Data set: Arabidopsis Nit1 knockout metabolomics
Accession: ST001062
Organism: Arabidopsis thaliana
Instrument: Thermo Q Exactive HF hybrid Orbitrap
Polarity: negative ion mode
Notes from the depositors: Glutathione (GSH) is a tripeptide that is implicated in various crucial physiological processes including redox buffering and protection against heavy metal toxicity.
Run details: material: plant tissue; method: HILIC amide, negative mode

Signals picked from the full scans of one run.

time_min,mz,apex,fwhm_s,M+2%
4.89,161.968,4.7e5,1,-
4.90,640.153,2.2e6,5,9
4.90,613.134,7.5e5,4,24
4.90,751.174,3.9e5,5,-
4.90,130.050,2.5e5,6,-
4.91,623.163,8.1e5,4,5
4.91,456.224,5.1e5,3,-
4.91,64.129,3.1e5,4,-
4.92,429.068,1.2e6,5,-
4.92,387.076,5.0e5,4,-
4.93,139.050,6.2e5,5,-
4.94,416.106,3.3e6,3,7
4.94,71.013,2.8e6,4,-
4.94,115.003,1.4e6,6,-
4.94,381.032,1.0e6,5,-
4.94,352.104,6.1e5,6,-
4.94,239.077,5.1e5,4,-
4.94,767.170,4.0e5,3,-
4.94,576.112,2.3e5,6,-
4.95,118.022,3.2e5,4,-
4.95,469.081,2.7e5,2,-
4.95,186.113,2.5e5,40,-
4.95,288.930,4.5e5,4,-
4.96,89.023,3.1e6,4,-
4.97,197.012,1.0e6,3,-
4.97,115.523,2.3e5,4,-
4.98,486.141,3.8e6,4,5
4.98,161.008,3.0e6,4,-
4.98,71.013,2.5e6,16,-
4.98,101.023,9.5e5,2,-
4.98,96.959,9.4e5,5,-
4.98,335.986,4.4e5,5,-
4.98,351.980,4.1e5,4,-
4.98,430.121,2.3e5,2,-
4.98,341.996,2.3e5,3,-
5.00,87.007,8.1e5,4,-
5.00,516.152,4.1e5,3,-
5.01,194.103,6.2e5,5,-
5.01,119.027,5.3e5,3,-
5.01,119.030,2.5e5,3,-
5.02,112.987,2.6e6,3,-
5.02,96.959,1.3e6,2,-
5.02,197.807,1.2e6,5,-
5.02,556.066,8.0e5,2,-
5.02,199.804,5.3e5,5,-
5.04,91.002,2.0e6,11,-
5.04,101.023,7.3e5,5,-
5.04,132.867,6.8e5,2,-
5.05,224.005,7.1e5,12,-
5.05,75.007,6.2e5,1,-
5.05,74.990,2.8e5,7,-
5.05,389.125,2.5e5,5,-
5.06,551.178,2.7e6,3,6
5.06,614.174,7.5e5,3,-
5.06,214.996,6.1e5,6,41
5.06,205.994,3.7e5,11,-
5.07,145.013,1.7e6,14,-
5.07,132.867,1.5e6,2,-
5.07,134.864,1.1e6,4,-
5.07,72.992,9.8e5,3,-
5.07,242.015,8.5e5,10,-
5.07,101.023,8.4e5,5,-
5.07,89.023,7.7e5,26,-
5.07,136.862,5.0e5,4,-
5.07,146.965,4.9e5,3,-
5.07,331.094,4.1e5,4,-
5.07,587.154,3.4e5,3,43
5.07,210.983,2.2e5,4,-
5.07,245.007,2.7e5,4,-
5.07,379.125,2.4e5,6,-
5.08,112.987,2.5e6,3,-
5.08,132.867,9.5e5,2,-
5.08,381.115,2.7e5,4,-
5.09,283.031,3.4e5,5,-
5.09,422.131,2.5e5,3,-
5.10,75.007,2.9e6,3,-
5.10,277.020,2.7e6,4,-
5.10,399.170,5.6e5,6,-
5.10,318.120,3.8e5,5,-
5.11,364.125,2.7e6,5,4
5.11,640.153,2.0e6,5,7
5.11,681.169,7.2e5,3,-
5.11,623.163,5.6e5,2,-
5.11,613.134,5.2e5,5,35
5.11,156.066,5.0e5,5,-
5.11,64.129,2.2e5,4,-
5.11,91.002,1.9e6,1,-
5.11,665.173,2.3e5,3,-
5.12,75.007,2.0e6,3,-
5.13,416.106,3.0e6,3,7
5.14,576.112,3.5e5,4,-
5.14,197.807,2.5e6,5,-
5.14,195.810,1.9e6,5,-
5.14,297.119,1.6e6,4,-
5.14,85.028,1.4e6,18,-
5.14,351.862,1.3e6,5,87
5.14,199.804,1.1e6,5,-
5.14,160.841,1.1e6,16,-
5.14,557.022,1.1e6,3,11
5.14,315.885,1.1e6,5,-
5.14,162.838,9.8e5,17,-
5.14,299.985,5.8e5,3,-
5.14,317.882,5.7e5,5,-
5.14,319.031,4.4e5,8,-
5.14,134.894,2.6e5,9,-
5.14,477.033,2.6e5,3,-
5.14,164.835,2.5e5,18,-
5.15,261.025,1.9e6,6,-
5.15,187.860,1.7e6,13,-
5.15,72.992,9.3e5,4,-
5.15,355.855,2.9e5,6,-
5.15,516.152,2.7e5,5,-
5.15,201.802,2.4e5,5,-
5.16,214.880,1.2e6,17,-
5.16,189.857,1.2e6,12,-
5.16,542.051,5.7e5,2,-
5.16,216.877,3.7e5,18,-
5.16,115.523,2.5e5,3,-
5.16,141.867,2.2e5,9,-
5.18,91.002,2.0e6,21,1
5.18,101.023,7.3e5,4,-
5.19,421.165,3.4e5,4,-
5.20,322.093,6.9e5,6,-
5.20,371.099,6.2e5,5,-
5.20,301.020,1.0e6,5,-
5.21,449.081,3.3e5,4,-
5.21,381.031,2.4e5,5,-
5.22,450.073,2.5e5,3,-
5.23,494.080,1.1e6,3,7
5.23,341.085,2.1e6,4,9
5.23,487.125,1.7e6,5,5
5.23,189.003,1.5e6,5,-
5.24,311.135,3.5e5,8,-
5.25,297.119,3.4e6,4,2
5.25,72.992,8.3e5,6,-
5.27,557.022,2.6e6,2,13
5.27,486.141,2.3e6,3,5
5.27,299.985,1.7e6,2,12
5.27,100.003,1.1e6,8,-
5.27,100.932,6.6e5,19,-
5.27,119.269,5.3e5,3,-
5.27,315.012,4.9e5,2,-
5.27,241.002,4.5e5,2,-
5.27,320.959,3.3e5,2,-
5.27,194.927,2.9e5,3,-
5.27,395.193,2.8e5,5,-
5.27,98.955,2.2e5,3,-
5.27,483.273,2.2e5,3,-
5.27,96.959,3.6e6,3,-
5.27,505.258,1.2e6,4,-
5.27,119.266,9.8e5,3,-
5.27,72.992,8.3e5,8,-
5.27,475.146,4.2e5,7,-
5.27,95.951,3.4e5,2,-
5.27,446.046,3.2e5,2,-
5.30,258.011,5.0e5,2,-
5.30,241.899,4.5e5,7,-
5.31,492.104,2.2e5,2,-
5.32,554.347,1.2e6,2,6
5.33,243.899,2.3e5,6,-
5.34,494.080,3.9e6,2,8
5.34,327.109,1.5e6,4,2
5.34,606.123,5.1e5,3,13
5.34,83.013,4.4e5,2,-
5.34,116.927,3.9e5,19,-
5.34,177.040,3.9e5,6,-
5.35,71.013,8.9e5,3,-
5.35,223.046,8.6e5,5,-
5.35,507.274,4.3e5,2,-
5.37,132.867,1.1e6,4,-
5.37,71.012,1.1e6,22,-
5.37,101.023,6.7e5,21,-
5.37,146.965,5.5e5,5,-
5.37,117.018,5.2e5,13,-
5.37,483.273,4.4e5,2,-
5.38,505.258,3.2e6,2,-
5.38,100.003,1.1e6,10,-
5.38,273.025,7.6e5,5,-
5.38,400.074,2.4e5,3,-
5.39,554.347,1.1e6,2,-
5.39,325.114,5.2e5,4,-
5.39,209.066,2.5e5,12,-
5.43,606.123,5.5e5,2,-
5.45,111.008,1.3e6,8,-
5.47,480.064,3.9e6,3,7
5.47,91.002,1.9e6,6,-
5.47,297.119,1.5e6,4,-
5.47,96.959,4.4e5,2,-
5.47,103.002,8.2e5,12,-
5.47,208.033,7.3e5,13,-
5.47,121.028,5.7e5,13,-
5.47,223.056,4.2e5,4,-
5.47,533.166,3.3e5,2,-
5.48,179.071,1.4e6,9,-
5.48,437.040,6.0e5,4,-
5.48,497.168,2.3e5,4,-
5.49,339.091,1.2e6,9,-
5.49,339.190,8.2e5,5,-
5.49,248.080,3.4e5,8,-
5.50,151.025,7.4e5,4,-
